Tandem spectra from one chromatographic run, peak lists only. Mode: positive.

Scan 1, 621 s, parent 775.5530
ProductMz  rel_int
775.555  999
773.508  23
474.435  31
473.430  73
466.370  32
465.369  104
310.312  114
303.252  31
302.248  77
184.073  22
177.113  22
164.128  28

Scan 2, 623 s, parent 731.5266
ProductMz  rel_int
731.527  999
729.489  32
429.404  33
422.345  19
421.342  43
311.312  13
310.310  58
303.251  14
302.249  37
184.074  17

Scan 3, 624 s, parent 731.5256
ProductMz  rel_int
731.526  999
430.404  20
429.406  58
422.342  35
421.339  87
311.314  20
310.309  95
302.247  76
184.071  21

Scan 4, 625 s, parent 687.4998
ProductMz  rel_int
687.500  999
685.434  17
385.379  31
377.317  22
310.311  42
302.247  57
133.086  19

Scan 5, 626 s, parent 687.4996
ProductMz  rel_int
687.500  999
685.483  25
684.454  14
385.374  33
377.314  28
311.310  15
310.309  41
303.254  20
302.246  33

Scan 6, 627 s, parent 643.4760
ProductMz  rel_int
643.475  999
642.924  13
642.426  20

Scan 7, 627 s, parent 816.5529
ProductMz  rel_int
816.548  458
509.390  265
421.237  277
377.216  284
333.189  236
310.309  253
302.249  289
232.130  277
221.139  409
188.104  408
177.113  689
166.090  460
144.078  652
133.087  999

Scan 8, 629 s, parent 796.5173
ProductMz  rel_int
796.514  999
794.537  24
794.033  25
513.381  13
421.240  23
377.214  26
333.190  21
243.119  14
210.119  23
188.105  34
177.113  54
166.090  38
144.078  37
133.086  77

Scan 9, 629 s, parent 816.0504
ProductMz  rel_int
775.015  469
774.499  308
505.410  375
421.239  260
419.233  369
333.190  266
311.295  401
310.311  319
177.113  999
166.090  517
144.077  460
134.092  260
133.087  799

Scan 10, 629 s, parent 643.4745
ProductMz  rel_int
643.475  999
641.923  25
641.458  56
213.116  23
133.085  24

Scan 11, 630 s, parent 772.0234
ProductMz  rel_int
772.018  319
377.212  339
333.186  268
221.137  317
210.116  289
188.104  598
184.076  208
178.116  234
177.112  898
166.091  818
161.115  264
155.100  231
144.077  891
133.085  999

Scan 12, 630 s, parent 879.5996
ProductMz  rel_int
879.599  999
877.582  18
876.659  9
875.649  11
797.511  16
797.017  29
796.517  37
455.229  10
313.301  19
312.299  56
311.294  49
133.086  16

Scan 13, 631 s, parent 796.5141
ProductMz  rel_int
796.512  999
794.545  54
793.542  30
752.989  34
752.486  26
377.213  32
336.248  28
283.262  25
210.115  26
188.107  33
177.111  85
166.088  56
144.077  47
133.086  112

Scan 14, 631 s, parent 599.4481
ProductMz  rel_int
599.448  999
597.890  61
597.390  125
135.045  38

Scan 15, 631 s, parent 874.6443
ProductMz  rel_int
874.647  83
857.614  59
355.319  34
312.298  273
311.295  999
177.112  49
133.085  97

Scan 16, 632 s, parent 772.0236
ProductMz  rel_int
421.242  438
377.218  292
333.186  290
311.295  355
310.311  221
254.248  207
221.138  380
210.115  316
188.103  390
177.112  697
166.092  937
144.076  689
134.088  202
133.086  999

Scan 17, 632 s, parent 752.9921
ProductMz  rel_int
752.989  999
750.500  22
421.239  30
377.214  31
375.198  22
333.190  27
311.293  21
232.129  22
210.120  16
188.104  40
177.112  49
166.089  50
144.077  37
133.085  79

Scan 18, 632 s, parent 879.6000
ProductMz  rel_int
879.600  999
797.513  35
796.506  29
313.299  29
312.299  56
311.294  52

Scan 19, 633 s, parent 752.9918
ProductMz  rel_int
752.989  999
750.520  29
750.014  22
421.242  28
377.211  34
375.204  18
333.186  26
331.174  21
210.117  18
188.102  53
177.113  47
166.091  56
144.077  41
133.086  78

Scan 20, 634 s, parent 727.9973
ProductMz  rel_int
473.430  209
421.245  227
417.367  320
377.213  327
312.294  227
311.295  219
310.313  341
254.249  236
221.137  335
188.102  392
177.113  973
166.091  645
144.076  999
133.086  924

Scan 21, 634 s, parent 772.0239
ProductMz  rel_int
730.981  40
730.471  71
517.462  56
461.396  42
313.300  43
312.298  395
311.295  999
310.306  82
302.252  37
254.248  42
184.072  39
177.113  140
144.079  40
133.087  100

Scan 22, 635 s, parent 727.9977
ProductMz  rel_int
473.428  219
421.238  114
417.367  143
377.215  191
312.300  291
311.295  999
310.311  119
254.246  142
188.102  161
177.113  351
166.090  257
164.129  118
144.078  226
133.086  363

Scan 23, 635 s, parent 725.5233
ProductMz  rel_int
473.431  61
417.368  53
333.193  44
312.297  219
311.295  999
310.310  51
254.248  86
221.139  80
188.103  46
177.113  183
166.089  104
164.130  41
144.078  81
133.087  182

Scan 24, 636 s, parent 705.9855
ProductMz  rel_int
703.497  999
177.113  48
166.089  37
133.086  53

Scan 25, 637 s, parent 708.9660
ProductMz  rel_int
708.962  999
706.503  79
705.503  123
701.388  20
421.240  16
377.215  26
333.188  33
308.299  16
221.139  16
188.102  19
177.113  53
166.091  43
144.078  38
133.086  47

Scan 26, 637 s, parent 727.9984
ProductMz  rel_int
686.951  43
418.363  50
417.367  86
377.207  48
313.301  53
312.297  273
311.295  999
310.309  82
254.250  47
177.111  68
166.092  45
164.128  52
144.077  70
133.087  137

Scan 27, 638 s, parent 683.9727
ProductMz  rel_int
429.403  46
421.242  56
377.213  51
333.187  90
313.302  50
312.299  276
311.295  999
254.249  40
221.141  39
188.104  89
177.113  149
166.091  133
144.077  139
133.087  185

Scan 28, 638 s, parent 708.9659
ProductMz  rel_int
708.965  999
706.506  435
705.503  641
704.501  38
421.240  39
377.217  39
375.211  29
254.142  33
221.136  33
188.104  50
177.114  66
166.088  68
144.076  69
133.087  45

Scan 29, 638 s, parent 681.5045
ProductMz  rel_int
679.437  97
313.303  49
312.298  225
311.296  999
310.311  31
221.138  49
188.104  37
177.113  78
166.090  59
144.077  60
133.087  128

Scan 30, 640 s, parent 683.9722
ProductMz  rel_int
377.214  78
373.339  54
333.189  55
312.298  299
311.295  999
310.309  99
254.245  59
221.139  49
188.103  67
177.113  217
166.090  141
155.101  43
144.077  84
133.086  199

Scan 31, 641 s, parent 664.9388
ProductMz  rel_int
664.937  999
662.478  165
661.476  292
421.240  18
377.214  21
311.295  32
297.283  17
221.135  19
210.121  17
188.105  25
177.113  41
166.090  26
144.077  55
133.087  49

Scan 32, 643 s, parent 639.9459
ProductMz  rel_int
421.241  90
377.215  109
333.188  94
312.299  213
311.294  999
265.167  61
221.139  105
188.102  121
178.114  126
177.112  292
166.091  324
144.078  195
133.087  393
102.067  96

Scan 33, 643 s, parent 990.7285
ProductMz  rel_int
990.728  233
271.228  36
245.211  54
228.204  146
227.201  999
201.185  54
177.113  47
157.159  71
133.086  37

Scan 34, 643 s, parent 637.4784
ProductMz  rel_int
419.222  91
413.285  86
377.217  129
333.188  120
312.298  327
311.295  999
310.309  94
254.247  99
221.139  118
188.103  110
177.112  371
166.090  247
144.078  286
133.087  490

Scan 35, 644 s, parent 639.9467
ProductMz  rel_int
421.238  156
377.217  222
333.189  369
312.295  240
311.296  570
310.309  154
221.140  152
215.126  212
188.101  270
177.112  999
166.090  279
144.077  463
133.086  576
124.081  155

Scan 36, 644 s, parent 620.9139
ProductMz  rel_int
620.912  999
618.454  76
617.452  119
613.338  16
421.242  19
377.213  37
333.189  40
287.157  16
210.115  15
188.103  39
177.112  43
166.090  42
144.077  36
133.085  54

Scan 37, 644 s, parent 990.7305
ProductMz  rel_int
990.734  181
359.274  38
271.227  54
245.209  39
228.206  133
227.201  999
201.186  72
133.087  53

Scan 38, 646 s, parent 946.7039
ProductMz  rel_int
946.705  176
228.205  153
227.202  999
201.186  34

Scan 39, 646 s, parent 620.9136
ProductMz  rel_int
620.913  999
617.459  23
613.335  20
377.213  20
188.100  19
177.113  41
166.091  25
144.076  20
133.087  40

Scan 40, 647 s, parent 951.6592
ProductMz  rel_int
951.658  999
949.716  25
949.625  11
948.717  34
947.707  29
543.305  12
359.281  13
229.207  20
228.203  86
227.201  198
157.155  10
133.087  11

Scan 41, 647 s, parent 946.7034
ProductMz  rel_int
946.700  185
228.204  172
227.201  999
201.185  40
177.112  35
157.159  34

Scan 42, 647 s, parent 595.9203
ProductMz  rel_int
485.346  155
463.256  149
421.240  167
377.216  211
333.188  388
311.299  181
221.142  318
188.103  225
177.113  697
166.089  474
155.179  149
155.096  181
144.077  674
133.086  999

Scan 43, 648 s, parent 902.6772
ProductMz  rel_int
902.676  150
228.205  129
227.202  999
201.185  37
157.159  35

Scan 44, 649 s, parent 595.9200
ProductMz  rel_int
421.237  320
221.138  315
188.103  420
177.112  690
166.091  556
144.077  454
133.086  999

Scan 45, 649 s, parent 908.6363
ProductMz  rel_int
908.636  999
905.674  15
904.689  17
229.205  18
228.203  42
227.201  53

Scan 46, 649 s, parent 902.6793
ProductMz  rel_int
902.678  152
228.204  134
227.202  999
201.186  32

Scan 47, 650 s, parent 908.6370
ProductMz  rel_int
908.636  999
905.684  16
904.681  16
229.210  11
228.203  34
227.202  66

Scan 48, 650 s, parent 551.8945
ProductMz  rel_int
543.394  190
526.295  245
525.288  225
421.239  214
377.214  398
333.187  225
311.297  219
255.232  188
221.136  208
188.101  243
177.112  999
166.089  490
144.078  539
133.085  868

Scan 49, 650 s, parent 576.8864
ProductMz  rel_int
576.886  999
569.319  35
377.220  50
283.266  55
281.251  67
253.216  100
177.114  46
144.074  73

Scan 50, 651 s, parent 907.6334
ProductMz  rel_int
907.633  999
905.682  10
904.680  18
903.683  17
229.203  14
228.205  82
227.202  112
133.084  10

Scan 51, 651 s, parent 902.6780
ProductMz  rel_int
902.679  150
228.204  151
227.202  999
201.185  33
177.112  32
133.087  47

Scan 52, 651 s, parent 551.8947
ProductMz  rel_int
525.286  462
455.324  266
377.215  472
347.165  264
333.187  322
311.297  313
283.267  278
255.230  303
221.140  352
177.112  983
166.090  429
144.077  621
133.087  999
124.080  427

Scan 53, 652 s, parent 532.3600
ProductMz  rel_int
532.359  999
525.288  51
483.365  22
419.224  22
377.218  33
333.191  69
215.126  22
177.111  86
166.088  37
144.078  51
133.085  81

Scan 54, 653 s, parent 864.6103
ProductMz  rel_int
864.610  999
860.654  11
229.207  13
228.204  31
227.201  34

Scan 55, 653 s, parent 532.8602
ProductMz  rel_int
532.859  999
525.284  62
378.215  41
333.193  55
177.110  106
133.087  91

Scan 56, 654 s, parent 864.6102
ProductMz  rel_int
864.608  999
860.653  13
229.209  13
228.203  46
227.200  60

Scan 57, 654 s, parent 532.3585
ProductMz  rel_int
532.356  999
529.408  52
166.088  62
144.078  60
133.086  61

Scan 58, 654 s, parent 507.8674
ProductMz  rel_int
481.259  521
463.258  364
437.245  306
421.249  463
419.233  420
377.211  645
221.140  330
188.104  293
177.112  805
166.091  604
144.078  999
133.086  999
102.067  276

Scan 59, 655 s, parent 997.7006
ProductMz  rel_int
997.698  999
133.087  29

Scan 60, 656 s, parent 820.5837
ProductMz  rel_int
820.584  999
229.205  12
228.205  29
227.201  34

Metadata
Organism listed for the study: Homo sapiens
Mass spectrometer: maXis
Material: child mattress dust
Health: no asthma
Project: Mattress Dust
Accession: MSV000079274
